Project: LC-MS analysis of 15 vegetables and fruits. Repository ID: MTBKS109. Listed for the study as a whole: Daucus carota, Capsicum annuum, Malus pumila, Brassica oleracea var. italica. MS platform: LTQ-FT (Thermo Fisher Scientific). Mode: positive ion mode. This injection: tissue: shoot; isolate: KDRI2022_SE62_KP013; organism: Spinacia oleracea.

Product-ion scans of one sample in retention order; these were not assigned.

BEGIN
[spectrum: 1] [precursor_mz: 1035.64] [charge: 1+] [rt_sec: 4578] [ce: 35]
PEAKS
500.34 <32>
501.38 <13>
518.23 <100>
519.32 <28>
532.26 <5>
701.19 <11>
702.17 <4>
END

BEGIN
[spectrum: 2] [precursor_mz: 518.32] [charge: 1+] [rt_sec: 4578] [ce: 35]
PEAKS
183.96 <96>
184.97 <36>
186.05 <26>
345.03 <3>
500.34 <4>
502.33 <100>
END

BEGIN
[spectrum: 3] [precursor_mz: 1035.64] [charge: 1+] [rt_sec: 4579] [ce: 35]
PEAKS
441.17 <3>
500.37 <29>
501.29 <32>
502.36 <15>
518.24 <96>
519.26 <100>
520.35 <48>
532.39 <2>
533.29 <4>
534.28 <3>
701.08 <9>
702.23 <12>
703.25 <8>
978.52 <3>
END

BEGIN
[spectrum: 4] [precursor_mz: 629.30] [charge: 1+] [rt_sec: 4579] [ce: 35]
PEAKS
369.14 <2>
480.22 <8>
492.18 <100>
508.24 <3>
597.17 <11>
611.19 <2>
END

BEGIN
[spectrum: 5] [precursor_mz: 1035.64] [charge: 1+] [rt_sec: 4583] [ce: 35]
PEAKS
500.34 <33>
518.25 <100>
532.24 <7>
701.28 <13>
END

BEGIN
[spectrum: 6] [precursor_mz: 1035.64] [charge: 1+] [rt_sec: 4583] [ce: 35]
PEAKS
500.33 <41>
501.33 <10>
518.22 <100>
519.31 <23>
532.26 <7>
701.22 <14>
702.26 <3>
END

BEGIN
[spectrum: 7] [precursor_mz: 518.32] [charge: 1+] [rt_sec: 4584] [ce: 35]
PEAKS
183.99 <100>
185.00 <39>
185.95 <26>
500.32 <3>
501.36 <8>
502.32 <94>
END

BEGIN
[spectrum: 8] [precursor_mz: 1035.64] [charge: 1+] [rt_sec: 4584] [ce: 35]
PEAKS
500.35 <31>
501.37 <42>
502.37 <19>
518.32 <100>
519.29 <94>
520.28 <51>
532.25 <8>
533.27 <6>
534.26 <3>
701.18 <6>
702.22 <14>
703.30 <8>
978.49 <6>
END

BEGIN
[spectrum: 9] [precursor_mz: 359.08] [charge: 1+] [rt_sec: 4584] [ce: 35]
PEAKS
344.09 <100>
345.08 <7>
END

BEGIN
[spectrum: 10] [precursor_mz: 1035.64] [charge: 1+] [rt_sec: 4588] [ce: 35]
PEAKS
500.34 <36>
501.37 <9>
518.26 <100>
519.34 <26>
532.27 <7>
701.18 <12>
702.31 <4>
END

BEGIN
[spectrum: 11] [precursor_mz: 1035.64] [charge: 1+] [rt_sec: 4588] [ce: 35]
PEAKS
500.32 <38>
501.30 <39>
502.34 <14>
518.24 <75>
519.26 <100>
520.33 <36>
532.32 <5>
533.40 <5>
534.43 <2>
701.35 <8>
702.40 <14>
703.27 <8>
977.27 <3>
978.19 <4>
END

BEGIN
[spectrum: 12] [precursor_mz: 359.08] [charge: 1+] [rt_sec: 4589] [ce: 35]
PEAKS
344.05 <100>
345.07 <9>
END

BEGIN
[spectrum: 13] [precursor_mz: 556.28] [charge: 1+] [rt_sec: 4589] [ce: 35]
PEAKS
162.92 <2>
497.20 <100>
END

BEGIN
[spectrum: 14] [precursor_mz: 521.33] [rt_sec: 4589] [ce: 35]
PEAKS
183.98 <72>
184.97 <44>
185.98 <56>
187.11 <13>
345.07 <66>
346.17 <6>
501.24 <6>
502.80 <11>
503.45 <100>
END

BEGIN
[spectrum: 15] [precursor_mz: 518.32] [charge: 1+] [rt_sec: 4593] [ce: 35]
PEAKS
183.98 <100>
500.32 <58>
END

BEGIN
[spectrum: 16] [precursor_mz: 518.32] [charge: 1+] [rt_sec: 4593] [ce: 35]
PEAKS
183.98 <100>
184.93 <21>
500.53 <16>
501.34 <53>
END

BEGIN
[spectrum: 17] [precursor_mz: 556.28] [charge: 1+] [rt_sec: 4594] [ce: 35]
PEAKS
162.80 <4>
497.14 <100>
END

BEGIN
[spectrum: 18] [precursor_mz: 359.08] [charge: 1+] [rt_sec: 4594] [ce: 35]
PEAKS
344.06 <100>
345.05 <10>
END

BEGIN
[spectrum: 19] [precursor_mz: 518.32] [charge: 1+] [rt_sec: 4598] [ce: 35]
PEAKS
183.98 <100>
500.31 <57>
END

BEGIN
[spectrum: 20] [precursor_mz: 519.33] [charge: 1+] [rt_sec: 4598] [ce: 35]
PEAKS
183.97 <100>
185.03 <19>
500.34 <19>
501.29 <59>
END

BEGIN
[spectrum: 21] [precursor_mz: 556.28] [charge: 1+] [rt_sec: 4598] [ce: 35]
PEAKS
162.94 <3>
497.19 <100>
END

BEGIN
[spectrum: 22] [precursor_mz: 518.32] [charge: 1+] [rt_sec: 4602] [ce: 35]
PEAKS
183.99 <100>
500.33 <63>
END

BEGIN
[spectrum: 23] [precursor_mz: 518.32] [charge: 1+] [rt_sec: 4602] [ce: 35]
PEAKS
183.98 <100>
185.03 <17>
500.50 <23>
501.33 <52>
END

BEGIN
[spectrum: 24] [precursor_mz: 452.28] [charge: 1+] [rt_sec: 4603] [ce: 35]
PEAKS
184.03 <13>
278.82 <5>
311.25 <72>
332.36 <3>
391.23 <3>
434.17 <100>
443.22 <3>
END

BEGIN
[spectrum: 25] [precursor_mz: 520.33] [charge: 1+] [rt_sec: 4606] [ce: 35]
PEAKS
184.01 <95>
184.96 <44>
186.04 <29>
345.09 <44>
500.42 <3>
502.31 <100>
END

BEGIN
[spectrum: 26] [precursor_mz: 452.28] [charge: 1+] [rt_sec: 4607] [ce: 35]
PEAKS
183.96 <5>
269.82 <3>
278.74 <4>
311.28 <63>
391.21 <4>
434.12 <100>
434.73 <3>
END

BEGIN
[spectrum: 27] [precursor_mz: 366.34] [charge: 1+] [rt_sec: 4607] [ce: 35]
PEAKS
307.23 <100>
349.72 <2>
END

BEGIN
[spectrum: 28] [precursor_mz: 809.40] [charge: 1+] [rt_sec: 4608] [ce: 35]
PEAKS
386.11 <15>
392.24 <40>
464.29 <28>
466.97 <23>
506.39 <20>
527.56 <33>
538.00 <56>
579.45 <17>
613.31 <23>
616.21 <34>
633.41 <28>
695.69 <16>
706.39 <40>
733.23 <44>
747.07 <24>
751.30 <27>
760.56 <34>
763.25 <45>
773.30 <34>
791.05 <100>
792.07 <25>
800.98 <22>
END

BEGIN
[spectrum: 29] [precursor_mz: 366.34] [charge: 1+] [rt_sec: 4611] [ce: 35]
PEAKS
307.24 <100>
END

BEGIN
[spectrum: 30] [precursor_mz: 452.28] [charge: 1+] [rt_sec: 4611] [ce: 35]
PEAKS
184.02 <2>
311.18 <63>
332.55 <2>
391.05 <12>
434.11 <100>
435.22 <3>
END

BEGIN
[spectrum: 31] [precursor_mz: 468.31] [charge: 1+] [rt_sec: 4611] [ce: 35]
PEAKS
183.96 <33>
450.38 <100>
END

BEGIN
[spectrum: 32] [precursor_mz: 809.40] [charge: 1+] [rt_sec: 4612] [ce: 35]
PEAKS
264.94 <18>
293.07 <18>
380.46 <17>
387.25 <11>
403.46 <15>
406.14 <15>
437.21 <14>
455.30 <14>
511.43 <13>
553.29 <38>
605.39 <36>
633.43 <32>
635.88 <16>
645.15 <45>
664.36 <15>
710.61 <15>
711.46 <15>
762.75 <17>
763.49 <28>
772.29 <30>
790.72 <63>
791.56 <100>
END

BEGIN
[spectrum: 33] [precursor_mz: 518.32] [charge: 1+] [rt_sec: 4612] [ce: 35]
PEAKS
183.99 <84>
184.94 <34>
186.09 <28>
345.17 <100>
501.41 <3>
502.35 <77>
END

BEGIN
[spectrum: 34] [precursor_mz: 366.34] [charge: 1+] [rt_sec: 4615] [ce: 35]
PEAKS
307.24 <100>
END

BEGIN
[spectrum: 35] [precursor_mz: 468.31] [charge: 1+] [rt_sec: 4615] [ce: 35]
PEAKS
184.05 <37>
450.33 <100>
END

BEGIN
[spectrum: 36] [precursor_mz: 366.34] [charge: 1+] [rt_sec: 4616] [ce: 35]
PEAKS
307.27 <33>
308.26 <100>
END

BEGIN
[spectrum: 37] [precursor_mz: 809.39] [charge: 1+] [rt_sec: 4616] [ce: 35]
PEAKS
234.75 <23>
305.21 <22>
332.44 <48>
393.53 <32>
454.63 <37>
463.39 <51>
501.49 <34>
520.97 <23>
633.34 <23>
635.52 <24>
642.75 <100>
646.50 <45>
676.31 <28>
688.52 <35>
705.19 <27>
711.24 <49>
719.10 <36>
749.68 <25>
762.98 <57>
783.47 <29>
790.86 <46>
791.54 <63>
END

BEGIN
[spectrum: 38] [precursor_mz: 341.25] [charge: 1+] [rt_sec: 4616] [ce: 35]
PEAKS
307.24 <3>
325.20 <100>
END

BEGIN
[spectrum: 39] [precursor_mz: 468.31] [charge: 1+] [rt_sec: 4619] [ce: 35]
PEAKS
183.93 <34>
450.39 <100>
END

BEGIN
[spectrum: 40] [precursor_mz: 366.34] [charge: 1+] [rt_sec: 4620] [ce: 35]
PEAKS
307.24 <24>
308.23 <100>
END

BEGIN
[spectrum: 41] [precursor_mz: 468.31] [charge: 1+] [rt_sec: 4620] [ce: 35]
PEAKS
184.00 <27>
185.02 <9>
451.27 <100>
END

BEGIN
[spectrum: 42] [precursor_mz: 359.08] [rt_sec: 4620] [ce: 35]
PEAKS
341.28 <3>
344.06 <100>
345.08 <9>
END

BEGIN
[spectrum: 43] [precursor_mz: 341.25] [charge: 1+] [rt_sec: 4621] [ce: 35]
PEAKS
307.21 <5>
315.06 <2>
325.18 <100>
327.92 <2>
END

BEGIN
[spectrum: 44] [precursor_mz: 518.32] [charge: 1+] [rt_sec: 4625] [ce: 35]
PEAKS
183.97 <100>
500.34 <66>
END

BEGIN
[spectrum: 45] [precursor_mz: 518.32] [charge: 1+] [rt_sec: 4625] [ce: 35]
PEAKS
184.04 <100>
185.07 <22>
501.29 <74>
END

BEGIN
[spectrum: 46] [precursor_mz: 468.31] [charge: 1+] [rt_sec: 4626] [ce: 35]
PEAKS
184.00 <32>
185.08 <9>
451.31 <100>
END

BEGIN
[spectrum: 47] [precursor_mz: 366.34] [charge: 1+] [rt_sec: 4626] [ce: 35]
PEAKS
307.43 <25>
308.29 <100>
349.17 <6>
END

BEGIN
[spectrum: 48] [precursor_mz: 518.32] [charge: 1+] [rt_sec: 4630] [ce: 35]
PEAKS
184.04 <100>
500.34 <63>
END

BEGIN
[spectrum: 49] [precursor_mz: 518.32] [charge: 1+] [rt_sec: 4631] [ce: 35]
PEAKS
183.99 <100>
185.02 <28>
421.44 <3>
501.32 <62>
END

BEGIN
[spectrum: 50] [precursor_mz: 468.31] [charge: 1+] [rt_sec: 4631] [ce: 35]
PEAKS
183.94 <27>
185.00 <8>
451.22 <100>
END

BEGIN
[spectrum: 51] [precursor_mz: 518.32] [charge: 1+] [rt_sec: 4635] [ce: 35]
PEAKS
184.08 <100>
500.32 <64>
END

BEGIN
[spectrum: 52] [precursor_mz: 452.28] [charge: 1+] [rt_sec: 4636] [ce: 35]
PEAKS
311.23 <96>
332.42 <3>
391.15 <11>
434.15 <100>
434.89 <2>
END

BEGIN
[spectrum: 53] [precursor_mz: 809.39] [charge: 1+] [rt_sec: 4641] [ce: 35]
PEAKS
320.96 <24>
345.27 <28>
388.53 <38>
409.31 <18>
433.17 <21>
461.02 <14>
517.20 <14>
521.22 <68>
565.06 <19>
568.26 <15>
596.90 <27>
669.05 <23>
679.51 <35>
699.40 <21>
707.85 <100>
709.45 <23>
714.65 <14>
772.36 <14>
773.08 <23>
790.83 <35>
791.77 <28>
792.38 <14>
END

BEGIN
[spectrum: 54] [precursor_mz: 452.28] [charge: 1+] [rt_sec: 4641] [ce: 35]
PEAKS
280.40 <3>
311.30 <62>
332.46 <9>
391.18 <3>
434.14 <100>
END

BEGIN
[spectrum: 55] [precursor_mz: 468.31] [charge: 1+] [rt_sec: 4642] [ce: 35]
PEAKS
183.93 <41>
450.32 <100>
END

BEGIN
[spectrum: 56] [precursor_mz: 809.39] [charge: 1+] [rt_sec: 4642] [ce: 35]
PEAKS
281.10 <62>
327.38 <24>
346.15 <44>
362.90 <41>
396.48 <54>
483.33 <30>
507.40 <24>
523.46 <46>
524.28 <29>
586.38 <29>
622.24 <58>
636.55 <57>
637.57 <41>
708.99 <33>
720.31 <98>
729.17 <77>
747.30 <62>
756.70 <44>
759.56 <100>
774.38 <35>
778.55 <42>
792.23 <82>
END

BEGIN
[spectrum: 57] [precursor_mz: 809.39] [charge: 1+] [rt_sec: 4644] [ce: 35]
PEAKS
247.18 <61>
401.19 <31>
449.14 <25>
477.94 <26>
537.79 <50>
609.53 <68>
663.84 <27>
691.31 <65>
707.35 <50>
732.72 <47>
733.37 <82>
734.26 <43>
737.31 <30>
763.19 <60>
771.04 <33>
772.93 <69>
774.43 <32>
776.94 <46>
780.59 <26>
788.55 <36>
790.41 <75>
791.21 <100>
END

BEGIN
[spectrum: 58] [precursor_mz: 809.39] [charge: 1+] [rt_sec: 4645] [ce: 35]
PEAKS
257.94 <28>
278.97 <17>
305.98 <43>
396.79 <26>
413.01 <26>
453.04 <40>
500.09 <96>
536.10 <25>
538.15 <55>
565.41 <46>
607.77 <16>
635.32 <17>
663.30 <24>
677.61 <55>
693.47 <52>
696.40 <66>
712.21 <52>
718.92 <68>
733.96 <49>
757.58 <47>
766.50 <100>
792.82 <43>
END

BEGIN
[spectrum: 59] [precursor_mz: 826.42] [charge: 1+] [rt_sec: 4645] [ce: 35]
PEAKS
321.40 <21>
391.09 <14>
392.10 <13>
409.46 <48>
437.37 <100>
455.11 <61>
555.51 <11>
569.06 <11>
590.22 <13>
613.32 <16>
627.23 <15>
637.80 <17>
653.34 <13>
689.40 <19>
690.31 <21>
741.49 <11>
765.25 <17>
790.89 <50>
791.59 <27>
793.71 <32>
808.48 <30>
809.32 <17>
END

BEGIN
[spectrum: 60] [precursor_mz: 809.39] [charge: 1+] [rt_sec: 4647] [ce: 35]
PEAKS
455.30 <23>
469.08 <16>
479.24 <20>
484.57 <15>
619.65 <23>
628.98 <19>
633.33 <9>
635.62 <21>
643.29 <11>
646.33 <26>
677.91 <41>
686.99 <12>
718.23 <12>
718.90 <13>
733.37 <19>
751.90 <13>
762.31 <25>
763.19 <27>
765.61 <14>
773.60 <34>
777.38 <11>
791.12 <100>
END

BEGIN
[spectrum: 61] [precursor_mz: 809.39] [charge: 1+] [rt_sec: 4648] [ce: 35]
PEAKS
315.63 <17>
355.19 <100>
391.35 <23>
506.97 <26>
519.53 <14>
525.47 <9>
532.44 <11>
583.35 <5>
594.28 <7>
625.64 <5>
647.41 <11>
655.16 <12>
711.23 <11>
713.87 <13>
716.20 <6>
722.27 <11>
733.55 <22>
771.77 <32>
790.59 <31>
791.27 <28>
792.07 <71>
794.01 <10>
END

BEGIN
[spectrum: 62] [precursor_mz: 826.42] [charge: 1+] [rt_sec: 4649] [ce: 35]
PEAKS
370.31 <9>
391.43 <37>
393.34 <12>
409.03 <17>
411.15 <12>
432.98 <22>
437.33 <100>
455.18 <36>
485.38 <23>
652.45 <16>
669.07 <9>
687.33 <11>
697.17 <14>
715.12 <22>
732.77 <17>
763.05 <13>
773.58 <15>
776.31 <13>
790.81 <31>
792.35 <15>
808.08 <45>
809.22 <47>
END

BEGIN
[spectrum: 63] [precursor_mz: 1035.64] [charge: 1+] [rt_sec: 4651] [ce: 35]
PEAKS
500.40 <36>
518.28 <100>
532.42 <6>
621.32 <9>
976.53 <2>
END
